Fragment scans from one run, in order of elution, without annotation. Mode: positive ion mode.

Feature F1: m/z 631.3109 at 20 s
50-100%: 155.061 173.071 217.095 433.184 | 15-50%: 261.119 345.135 389.158 477.208 605.248 613.762 622.767 | 4-15%: 208.091 316.135 424.179 527.730 549.743 558.745 561.224

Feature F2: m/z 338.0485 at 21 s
50-100%: 177.043 179.040 | 15-50%: 71.038 285.046 | 4-15%: 73.036 88.064 230.047 232.041 320.921 | 0-4%: 90.061 98.984 105.090 124.038 196.064 208.952 210.950 283.049 338.048

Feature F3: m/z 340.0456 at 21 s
50-100%: 179.040 | 15-50%: 177.043 181.037 217.106 323.170 | 4-15%: 71.038 73.035 88.064 90.060 155.068 173.080 232.043 261.133 285.045 287.044 305.159 | 0-4%: 105.091 234.041

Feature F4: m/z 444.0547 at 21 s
50-100%: 177.043 179.039 285.049 338.049 | 15-50%: 283.051 336.054 | 4-15%: 71.039 88.064 194.070 230.048 232.045 247.064 391.057 | 0-4%: 71.050 73.033 105.091 155.069 196.066

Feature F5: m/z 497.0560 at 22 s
50-100%: 177.041 179.039 285.043 338.050 | 15-50%: 88.063 155.068 230.041 283.047 336.056 391.055 | 4-15%: 174.867 232.042 283.039 283.057 316.770 336.031 480.160 488.267

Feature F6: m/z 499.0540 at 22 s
50-100%: 179.038 285.048 338.047 482.277 | 15-50%: 155.069 173.082 177.039 181.036 203.053 217.105 232.041 243.119 306.163 340.047 393.052 433.197 439.164 481.263

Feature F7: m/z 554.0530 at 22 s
50-100%: 173.078 217.105 340.041 433.207 472.197 545.741 | 15-50%: 155.067 155.074 198.097 203.049 256.823 288.005 389.178 393.043 411.974 478.209 536.741 545.249

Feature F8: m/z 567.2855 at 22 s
50-100%: 567.292 | 15-50%: 155.070 173.081 217.106 433.208 549.769 | 4-15%: 208.102 261.135 316.149 344.984 345.139 352.917 389.177 426.984 477.233 532.263 558.748 558.777

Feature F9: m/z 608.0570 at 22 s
50-100%: 374.731 554.786 591.374 | 15-50%: 80.947 111.043 155.070 173.075 198.093 217.105 244.950 256.820 258.822 372.744 380.184 446.678 459.280 501.662 572.184

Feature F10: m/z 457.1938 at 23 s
50-100%: 457.195 | 15-50%: 112.895 292.876 | 4-15%: 136.940 276.904 | 0-4%: 150.977 194.895 218.943 234.918 293.008 300.946 316.915 374.872 375.027 375.081 396.984 399.136

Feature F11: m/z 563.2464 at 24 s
50-100%: 563.247 | 15-50%: 136.940 300.946 464.953 | 4-15%: 218.943 284.971 316.920 382.948 398.925 480.926 | 0-4%: 120.966 202.969 234.916 292.878 366.972 561.442

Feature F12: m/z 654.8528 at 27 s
50-100%: 294.874 392.907 474.855 556.855 | 15-50%: 114.894 136.940 218.943 234.917 292.875 294.928 300.940 316.919 318.918 376.931 458.879 554.843 556.916 572.828

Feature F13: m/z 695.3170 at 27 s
50-100%: 695.327 | 4-15%: 136.940 218.943 234.915 316.920 318.919 496.900 498.900 514.870 596.876 | 0-4%: 236.916 284.971 300.947 332.896 334.892 416.895 530.968 594.878

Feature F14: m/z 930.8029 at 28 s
50-100%: 930.789 | 15-50%: 292.873 316.919 472.855 554.856 570.826 734.837 832.817 | 4-15%: 234.918 332.893 456.880 488.834 496.896 512.876 578.895 636.842 652.836 750.802

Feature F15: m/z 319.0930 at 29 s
50-100%: 136.940 138.938 | 15-50%: 218.943 220.940 236.915 | 4-15%: 94.929 274.907 319.095 | 0-4%: 220.901

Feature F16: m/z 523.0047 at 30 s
50-100%: 425.136 523.008 | 15-50%: 451.971 | 4-15%: 132.057 | 0-4%: 134.055 203.093 342.002 411.047 413.039 449.956

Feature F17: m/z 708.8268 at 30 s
50-100%: 316.922 332.895 512.874 610.854 708.829 | 15-50%: 136.939 234.917 414.898 528.857 | 4-15%: 218.942 430.868 626.846 648.808 | 0-4%: 236.909 452.851 512.779 550.828 648.876

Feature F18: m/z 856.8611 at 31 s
50-100%: 471.029 | 15-50%: 300.946 316.921 398.926 470.050 471.159 480.932 496.920 578.897 676.996 758.889 796.792 826.801 856.871 | 4-15%: 218.945 496.886 562.916 736.769

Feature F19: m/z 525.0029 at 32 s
50-100%: 525.004 | 15-50%: 425.138 427.137 453.966 | 4-15%: 360.956 | 0-4%: 132.058 134.055 136.939 203.094 205.090 278.950 413.038 415.024 426.138 451.940 463.091 465.091 480.945

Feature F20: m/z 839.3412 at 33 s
50-100%: 453.167 | 15-50%: 425.137 | 4-15%: 839.342

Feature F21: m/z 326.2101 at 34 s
50-100%: 291.117 326.210 | 15-50%: 290.107 | 4-15%: 163.002 209.065 222.068 223.085 231.061 244.028 249.076 250.089 285.062 291.198 309.058 309.226 | 0-4%: 88.113 189.021 207.100

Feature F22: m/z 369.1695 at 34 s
50-100%: 369.166 | 15-50%: 105.070 112.899 | 4-15%: 93.066 129.080 137.096 144.932 286.938 306.249 309.185

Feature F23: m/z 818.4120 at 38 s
50-100%: 415.212 432.239 | 15-50%: 387.181 818.409 | 4-15%: 119.086 281.139 404.207 | 0-4%: 135.080 267.122

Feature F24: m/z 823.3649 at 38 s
50-100%: 437.194 | 15-50%: 409.162 823.365 | 4-15%: 453.166

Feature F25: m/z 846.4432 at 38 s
50-100%: 415.210 | 15-50%: 432.237 846.440 | 4-15%: 119.086 135.080 281.139 | 0-4%: 295.118 397.202

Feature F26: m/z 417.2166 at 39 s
50-100%: 119.086 120.089 417.221 | 15-50%: 121.093 | 4-15%: 135.079 | 0-4%: 91.055 118.074 136.084 137.085 282.133 283.150

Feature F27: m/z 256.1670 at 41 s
50-100%: 167.085 | 15-50%: 152.062 165.070 | 4-15%: 166.077 256.170

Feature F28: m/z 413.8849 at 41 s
50-100%: 320.924 396.924 | 15-50%: 98.984 208.955 210.952 318.923 | 4-15%: 119.087 | 0-4%: 88.114

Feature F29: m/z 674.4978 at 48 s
50-100%: 674.505 | 15-50%: 657.478 | 4-15%: 175.134 244.228 | 0-4%: 59.051 117.091 233.174 291.220 349.257 415.212 430.886 432.226 438.196 447.915 459.281 465.344 523.366 614.184

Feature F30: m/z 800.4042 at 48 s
50-100%: 415.212 | 15-50%: 369.183 386.212 432.241 800.414 | 4-15%: 119.086 281.138 313.119 | 0-4%: 135.079

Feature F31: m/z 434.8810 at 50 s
50-100%: 434.883 | 15-50%: 98.985 210.950 322.917 | 4-15%: 208.953 212.948 320.920 324.913 417.218 | 0-4%: 75.000 76.997 80.974 100.991 119.086 120.090 135.080 136.084 214.963

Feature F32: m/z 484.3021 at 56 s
50-100%: 403.358 413.342 431.351 449.363 467.373 484.306 | 15-50%: 88.113 389.341 | 4-15%: 291.233 371.332 395.330 421.368 | 0-4%: 175.147 265.219 277.216 305.249 317.250 385.348

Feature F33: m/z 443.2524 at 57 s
50-100%: 59.062 443.255 | 15-50%: 382.198 389.344 407.338 | 4-15%: 119.086 272.045 272.064 322.988 323.188 339.004 389.324 407.361 425.372 425.920 | 0-4%: 358.942 382.184 383.019

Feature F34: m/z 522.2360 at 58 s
50-100%: 449.149 | 15-50%: 393.087 | 4-15%: 260.993 337.025 505.217 522.239

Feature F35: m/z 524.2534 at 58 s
50-100%: 451.163 | 15-50%: 395.102 | 4-15%: 331.128 377.091 387.194 433.152 450.154 507.224 524.256 | 0-4%: 275.066 339.036 394.089 449.153

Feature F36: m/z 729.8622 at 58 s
50-100%: 712.826 | 4-15%: 172.976 282.945 392.914 394.911 729.852 | 0-4%: 284.943 602.854

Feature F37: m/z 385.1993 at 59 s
50-100%: 133.064 | 15-50%: 251.127 | 4-15%: 265.146 283.166 324.957 368.311 385.196 | 0-4%: 119.079 130.048 265.130 289.939 350.276

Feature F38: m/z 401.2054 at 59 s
50-100%: 59.062 | 15-50%: 88.112 89.117 234.118 | 4-15%: 59.085 119.084 133.067 134.064 134.073 159.114 188.109 233.120 296.954 300.148 312.188 345.132 384.173 384.183

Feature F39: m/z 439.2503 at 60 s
50-100%: 119.085 261.113 422.338 422.359 | 15-50%: 214.957 239.157 256.964 318.954 387.308 404.359 421.329 | 4-15%: 59.062 133.071 133.098 223.168 261.127 387.320 397.966

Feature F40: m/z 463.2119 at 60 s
50-100%: 463.212 | 15-50%: 59.063 422.176 | 4-15%: 88.112 381.116 | 0-4%: 403.229

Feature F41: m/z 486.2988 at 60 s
50-100%: 486.299 | 15-50%: 88.112 415.354 433.369 451.374 469.261 | 4-15%: 102.126 145.103 391.357 397.343 405.378 433.355 469.316 469.336 469.359 469.393 | 0-4%: 335.172 451.348

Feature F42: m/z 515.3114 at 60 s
50-100%: 515.310 | 15-50%: 59.062 | 0-4%: 100.113 111.089 133.086 249.185 416.217 498.321 498.355

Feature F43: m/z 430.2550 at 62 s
50-100%: 88.112 430.254 | 15-50%: 133.064 279.120 413.192 | 4-15%: 88.074 119.083 251.121 256.958 263.119 333.300 370.227 377.301 395.180 | 0-4%: 199.112 199.171 263.237 357.130

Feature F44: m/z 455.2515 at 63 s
50-100%: 455.254 | 15-50%: 59.062 | 4-15%: 419.345 | 0-4%: 133.083 159.124 276.231 395.002 395.117 437.952 453.707

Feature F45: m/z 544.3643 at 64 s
50-100%: 272.259 273.262 526.884 544.362 | 15-50%: 88.112 | 4-15%: 184.070 210.952 230.251 231.249 232.252 320.918 322.911 322.924 457.288 484.126 526.318 527.177 | 0-4%: 98.987

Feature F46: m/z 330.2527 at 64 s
50-100%: 91.055 149.022 313.143 | 15-50%: 205.086 272.258 | 4-15%: 239.069 330.254 | 0-4%: 100.076 121.029 254.247

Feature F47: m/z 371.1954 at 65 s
50-100%: 59.062 371.195 | 4-15%: 129.055 157.101 185.134 221.149 268.254 268.269 272.250 315.140 | 0-4%: 151.072 159.114 203.146 315.122

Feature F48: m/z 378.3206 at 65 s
50-100%: 73.066 145.121 361.294 378.322 | 15-50%: 217.182 256.963 257.968 | 4-15%: 55.056 88.119 289.242 | 0-4%: 73.089 100.114 129.014 208.953 215.139 275.976 275.989

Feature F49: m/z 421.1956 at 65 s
50-100%: 421.198 | 4-15%: 250.179 256.970 257.002 275.004 338.964 | 0-4%: 240.991 254.894 258.999 298.903 300.988 313.997 317.034 321.137 338.984 356.981 361.161 403.315

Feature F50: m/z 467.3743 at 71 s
50-100%: 431.349 449.366 | 15-50%: 141.126 301.221 403.355 413.337 | 4-15%: 161.132 175.146 177.128 245.228 291.238 315.267 355.248 395.324 407.161 407.267 407.363 414.293

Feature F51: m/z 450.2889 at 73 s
50-100%: 450.288 | 15-50%: 433.209 | 4-15%: 406.219 432.882 433.149 | 0-4%: 155.071 173.090 208.953 210.950 217.102 320.924 389.180 404.355 415.321 421.240 432.899 433.318 433.333

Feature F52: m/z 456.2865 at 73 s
50-100%: 456.286 | 15-50%: 156.135 320.918 | 4-15%: 59.062 119.087 279.232 375.325 397.199 403.317 421.334 439.253 | 0-4%: 88.114 98.983 208.955 385.298 403.275 438.979 439.331

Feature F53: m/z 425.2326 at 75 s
50-100%: 133.065 291.162 425.239 | 15-50%: 141.091 151.076 304.911 364.967 | 4-15%: 59.064 99.044 135.075 159.115 187.110 216.982 233.119 249.110 321.029 352.076 379.219

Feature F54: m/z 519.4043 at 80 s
50-100%: 323.281 465.368 501.399 | 15-50%: 184.073 256.969 415.282 459.277 473.409 483.378 501.322 502.227 502.267 | 4-15%: 119.091 185.080 245.228 305.267 398.982 447.355

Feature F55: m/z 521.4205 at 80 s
50-100%: 184.073 | 15-50%: 104.107 185.077 503.332 | 4-15%: 105.111 125.000 | 0-4%: 86.097 258.111 338.277

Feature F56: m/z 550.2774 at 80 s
50-100%: 491.272 533.248 | 15-50%: 119.084 542.321 550.276 | 4-15%: 104.105 184.071 185.067 272.260 367.280 447.255 473.277 477.192 483.254 491.242 499.229 515.374 533.373

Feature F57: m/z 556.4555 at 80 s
50-100%: 521.417 | 15-50%: 503.410 539.425 | 4-15%: 223.167 343.262 361.273 375.361 379.284 391.361 467.394 485.396 | 0-4%: 165.129 205.155 297.248 393.356 405.379 407.319 411.309

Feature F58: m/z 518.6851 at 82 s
50-100%: 184.073 500.367 | 15-50%: 88.116 104.108 329.260 438.378 455.187 473.194 474.209 483.317 483.382 500.330 | 4-15%: 86.096 185.150 281.237 357.293

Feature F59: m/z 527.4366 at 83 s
50-100%: 468.278 | 15-50%: 59.063 386.277 527.442 | 4-15%: 104.107 161.020 184.072 288.259 337.280 338.269 344.289 424.248 467.261 467.278 509.258 509.294 | 0-4%: 86.099 385.279

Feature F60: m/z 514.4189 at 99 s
50-100%: 514.421 | 15-50%: 328.205 329.207 | 4-15%: 89.061 133.085 134.088 177.111 327.202 443.391 461.399 497.396 | 0-4%: 135.090 178.115 406.251 414.760 415.208 461.345 479.403

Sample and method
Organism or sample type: Homo sapiens
This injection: clinical group: control; material: plasma
Data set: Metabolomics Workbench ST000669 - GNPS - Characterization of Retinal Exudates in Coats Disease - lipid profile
